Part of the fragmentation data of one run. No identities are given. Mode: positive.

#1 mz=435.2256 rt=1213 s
large (above 15% of base peak) | 379.1235 361.1292 323.0857 417.2357
small (below 15%) | 305.0724 379.7473 193.1284 399.2556 389.1899 343.1339

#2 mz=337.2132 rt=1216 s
large (above 15% of base peak) | 281.1333 319.2396
small (below 15%) | 320.2503 301.2531 302.2373 323.1787 263.1885 201.0793 309.2463 318.2305

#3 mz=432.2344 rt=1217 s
large (above 15% of base peak) | 349.2314 249.1437 331.2215 270.2770 350.2349 403.3147 333.2375 279.1536
small (below 15%) | 250.1473 361.2618

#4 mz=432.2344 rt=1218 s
large (above 15% of base peak) | 415.2202 289.1133 414.3288 349.2115 361.2353 320.9018
small (below 15%) | 387.2586 350.2179 403.3102 376.2143

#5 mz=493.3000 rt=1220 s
large (above 15% of base peak) | 437.2383 436.2395
small (below 15%) | 381.1631 475.2913 476.3287 419.2325 380.1547 325.1528 324.1861 184.0118

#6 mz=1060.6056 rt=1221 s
large (above 15% of base peak) | 819.4547 833.5117 549.3498 535.3110 1043.6425
small (below 15%) | 1042.8191 265.2021 741.5500 251.1276 832.4465

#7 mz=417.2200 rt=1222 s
large (above 15% of base peak) | 361.1436 389.2026 399.2513 129.0135
small (below 15%) | 329.2014 315.2267 347.1473 335.2280 119.0434 297.0807

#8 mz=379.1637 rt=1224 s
large (above 15% of base peak) | 323.0728 361.1655 309.0573
small (below 15%) | 305.1279 251.0530 343.1571 267.1163 333.1980 319.1363 165.0113

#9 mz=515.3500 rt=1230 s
large (above 15% of base peak) | 442.2412 441.2766
small (below 15%) | 498.2648 497.3111 459.2170 444.3311 386.1490 315.1351 385.1780 445.2846

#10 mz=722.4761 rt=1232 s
large (above 15% of base peak) | 177.0291 705.4942
small (below 15%) | 662.4788 291.2025 704.5347 335.2844 309.1748 687.3271 221.1472 364.2553

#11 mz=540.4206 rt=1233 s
large (above 15% of base peak) | 540.4158 281.1227 523.4143 195.0706 358.1721
small (below 15%) | 522.3948 492.4727 167.0387 149.0675 496.3781

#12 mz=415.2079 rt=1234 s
large (above 15% of base peak) | 119.0371 295.0911
small (below 15%) | 397.3005 277.0853 126.9964 133.0131 279.0773 247.0887 91.0543 359.1950

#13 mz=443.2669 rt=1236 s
large (above 15% of base peak) | 387.2066 425.3025
small (below 15%) | 288.2718 386.2525 388.1907 369.2135 424.2707 368.1863 426.2627 330.1306

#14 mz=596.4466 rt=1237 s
large (above 15% of base peak) | 337.1644 414.2282 281.0923
small (below 15%) | 578.3627 338.1645 237.0786 579.3135 140.9560 293.1556 286.2574

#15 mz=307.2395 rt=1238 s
large (above 15% of base peak) | 251.0734 201.1506 145.0715 195.1093
small (below 15%) | 289.2185 251.7422 249.1175 290.2579 223.1823 265.1703

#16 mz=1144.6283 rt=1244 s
large (above 15% of base peak) | 1127.5458 879.5270 857.5583 595.3906 839.3849
small (below 15%) | 909.4632 1029.6378 1011.6194 741.3580 573.2696

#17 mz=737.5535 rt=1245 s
large (above 15% of base peak) | 719.5458 720.5427 639.4567 701.6425 681.4305 691.3693 677.4698 552.5729 596.2941 707.5004

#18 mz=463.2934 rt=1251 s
large (above 15% of base peak) | 407.2547 389.2044 445.2668
small (below 15%) | 351.1541 463.2900 333.1358 389.8440 445.9191 417.3253

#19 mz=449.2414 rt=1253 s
large (above 15% of base peak) | 393.1790 449.2383 413.2988 337.1172
small (below 15%) | 300.1460 403.1738 243.0760 285.1230 301.1540 283.1433

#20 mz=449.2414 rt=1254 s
large (above 15% of base peak) | 393.1829
small (below 15%) | 413.3178 403.2090 431.3100 394.1957 432.2277 375.3008 430.3995 337.1180 392.3312

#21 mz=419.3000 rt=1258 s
large (above 15% of base peak) | 363.1538 204.0938 203.0915 260.1506 259.1509
small (below 15%) | 147.0206 401.2389 148.0186 346.1756 356.2503

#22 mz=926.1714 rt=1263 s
large (above 15% of base peak) | 340.0015 149.1310
small (below 15%) | 167.1414 159.1149 570.1497 177.1266 283.0176 195.1360 107.0841 93.0693

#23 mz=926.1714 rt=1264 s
large (above 15% of base peak) | 552.1453
small (below 15%) | 570.1335 909.1284 339.9781 524.1514 665.5754 552.9761 666.6310 534.1399

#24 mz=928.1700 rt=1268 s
large (above 15% of base peak) | 554.1390 552.1454 553.1656 910.9450
small (below 15%) | 339.9837 572.0971 570.2565 342.0049 667.5582 668.6035

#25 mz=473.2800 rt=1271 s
large (above 15% of base peak) | 389.2036 311.1305 417.2252 455.2644
small (below 15%) | 399.1883 323.1281 389.8283 163.1062 151.0928 403.1868

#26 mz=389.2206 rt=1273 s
large (above 15% of base peak) | 333.1940 332.2722 371.2558 315.2295 129.0240 298.2763
small (below 15%) | 370.3529 270.2520 353.2186 269.2543

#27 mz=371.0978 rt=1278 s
large (above 15% of base peak) | 285.0075 355.0669 313.1777
small (below 15%) | 91.0568 315.1566 268.9762 266.9969 299.0598 281.0494 257.1139

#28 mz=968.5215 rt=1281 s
large (above 15% of base peak) | 703.4020 857.5093 951.6237 573.4047 950.6983 817.3961
small (below 15%) | 289.1537 419.2368 853.5914 493.3643

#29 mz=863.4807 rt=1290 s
large (above 15% of base peak) | 603.4542 283.0168 621.4651
small (below 15%) | 863.4819 443.2496 581.4724 265.0061 417.1616 111.0432 469.3476

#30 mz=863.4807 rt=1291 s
large (above 15% of base peak) | 603.4978
small (below 15%) | 621.4993 863.4711 604.4552 605.3342 701.4449 443.2612 845.5828 579.1805 282.9614

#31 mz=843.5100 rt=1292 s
large (above 15% of base peak) | 583.5177 582.5013 581.4866
small (below 15%) | 825.4510 658.5683 826.4259 505.3152 787.6877 644.6522 807.5615

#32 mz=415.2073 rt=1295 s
large (above 15% of base peak) | 119.0315 295.0837
small (below 15%) | 397.2920 126.9904 277.0791 133.0302 270.2556 279.0875 247.0573 91.0627

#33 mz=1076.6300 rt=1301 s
large (above 15% of base peak) | 835.4996 834.5264 550.4124 549.2712 1059.6831
small (below 15%) | 551.3953 833.6555 265.2131 1058.7506 1041.7550

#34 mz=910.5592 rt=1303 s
large (above 15% of base peak) | 781.4688 650.5601 837.4644 725.3887 819.6210 763.4810 892.6574 875.6141 283.0132
small (below 15%) | 649.5844

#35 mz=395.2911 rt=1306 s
large (above 15% of base peak) | 395.2939 339.2113 377.2576
small (below 15%) | 353.2478 367.3499 283.1303 297.1867 335.3183 349.3615 241.1390

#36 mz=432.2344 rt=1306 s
large (above 15% of base peak) | 171.1364 279.1907 172.1397 385.3035 273.2190 147.0793 315.2267 233.1486 98.9834 403.3158

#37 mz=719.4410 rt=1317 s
large (above 15% of base peak) | 544.2836 488.2354 534.1904 600.3679
small (below 15%) | 516.2302 656.4216 590.1517 478.1145 544.8914 368.2249

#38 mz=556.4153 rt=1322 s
large (above 15% of base peak) | 297.1066 270.2438
small (below 15%) | 374.1863 539.4016 297.7305 415.2856 538.3618 241.0568 197.0308 304.2253

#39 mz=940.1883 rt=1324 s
large (above 15% of base peak) | 566.1419
small (below 15%) | 584.1396 923.0671 339.9417 538.1332

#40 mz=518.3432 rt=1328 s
large (above 15% of base peak) | 500.3895 501.3217 262.2045 462.2313 445.2657 483.3125 472.2869
small (below 15%) | 488.3996 399.3247 461.2468

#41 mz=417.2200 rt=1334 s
large (above 15% of base peak) | 361.1429 389.2057 399.2410 129.0422
small (below 15%) | 311.1384 297.0895 347.1194 375.1451 323.1101 389.9229

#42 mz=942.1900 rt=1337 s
large (above 15% of base peak) | 568.1384 566.1513 567.1774 925.1962
small (below 15%) | 924.5558 586.1422 584.2662 682.5126 340.0329 923.9070

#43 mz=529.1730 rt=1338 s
large (above 15% of base peak) | 512.1691 473.2989 511.5124 455.3345
small (below 15%) | 339.9851 510.3858 387.2721 155.0854 332.2788 456.3291

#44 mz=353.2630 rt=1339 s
large (above 15% of base peak) | 335.2660 336.2711 297.1269 271.1009
small (below 15%) | 325.1710 279.1271 317.2604 311.2277 309.1500 241.1547

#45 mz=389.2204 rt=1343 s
large (above 15% of base peak) | 371.2313 333.1935 332.2980 315.2014
small (below 15%) | 129.0305 343.2252 353.2323 345.2316 372.3275 329.2309

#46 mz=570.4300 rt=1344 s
large (above 15% of base peak) | 311.1620 552.4282 360.2510 388.2003 304.2620 553.4163 361.2431 270.2322 526.4720 283.1247

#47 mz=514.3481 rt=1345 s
large (above 15% of base peak) | 270.2772 385.1966 271.2807 443.3442 329.1340 288.2892 399.3195 400.3242 270.2033
small (below 15%) | 444.3489

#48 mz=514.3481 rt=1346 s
large (above 15% of base peak) | 441.2256 497.3145 270.2448 496.4780
small (below 15%) | 443.3402 458.2774 444.3582 288.2516 399.3747 505.5499

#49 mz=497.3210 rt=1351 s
large (above 15% of base peak) | 441.2321 497.3163 479.3559
small (below 15%) | 442.1885 480.3153 451.2867 381.2018 461.2246 367.2359 459.2880

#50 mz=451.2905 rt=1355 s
large (above 15% of base peak) | 415.3142 451.2880 315.2265 351.2028 345.2369 381.2134
small (below 15%) | 281.1254 397.3039 245.1488 421.2807

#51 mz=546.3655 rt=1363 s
large (above 15% of base peak) | 529.3695 528.4418
small (below 15%) | 177.0421 249.1284 511.5096 490.2841 278.0342 510.4946 530.0006 487.3021

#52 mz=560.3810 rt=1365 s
large (above 15% of base peak) | 543.3708 542.3506 343.2079 419.3563 417.2381
small (below 15%) | 490.4036 524.2755 504.3587 525.2950 446.4731

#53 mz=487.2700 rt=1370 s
large (above 15% of base peak) | 451.2904 351.2028 415.3142
small (below 15%) | 381.2134 315.2263 387.1793 421.2809 281.1256 433.2810 399.1793

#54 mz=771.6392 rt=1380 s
large (above 15% of base peak) | 184.0717 195.0015
small (below 15%) | 185.0745 133.0851 245.1376 733.4690 120.9651 207.9962 686.5182 206.7602

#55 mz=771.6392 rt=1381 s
large (above 15% of base peak) | 753.5477 754.5202 673.5374 184.0885 630.6790 459.2076 599.5339
small (below 15%) | 586.5172 735.4273 729.4926

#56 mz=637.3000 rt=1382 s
large (above 15% of base peak) | 581.2631
small (below 15%) | 629.0478 582.2576 525.1890 607.2288 502.9720 619.5016

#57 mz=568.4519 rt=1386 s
large (above 15% of base peak) | 358.1914 281.1246 195.0558
small (below 15%) | 550.4385 310.1607 340.1799 551.3937 149.0680 524.5198 167.1036

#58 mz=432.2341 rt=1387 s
large (above 15% of base peak) | 343.9725 415.2020 414.2778 343.0090 171.0928 376.1938 172.0895 342.0060
small (below 15%) | 361.2177 375.2221

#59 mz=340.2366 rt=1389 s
large (above 15% of base peak) | 284.1543 177.0877
small (below 15%) | 164.0920 325.1144 283.1920 265.2093 322.2297 324.1742 321.2190

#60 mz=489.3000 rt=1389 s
large (above 15% of base peak) | 453.2885 451.2913 400.9823 418.9917 433.2457 377.1830
small (below 15%) | 415.3153 415.2350 489.3020 149.0434

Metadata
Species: Homo sapiens
Instrument: LTQ Orbitrap Velos
Preparation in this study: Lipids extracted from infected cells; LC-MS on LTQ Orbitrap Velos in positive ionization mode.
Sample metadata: dose: MOI 5; time: 24 h post-infection; strain: 2B4; material: cells; treatment: icSARS-CoV infection; method: lipidomics, positive ionization, LTQ Orbitrap Velos
Project: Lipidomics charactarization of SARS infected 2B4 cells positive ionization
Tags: proteomics
Repository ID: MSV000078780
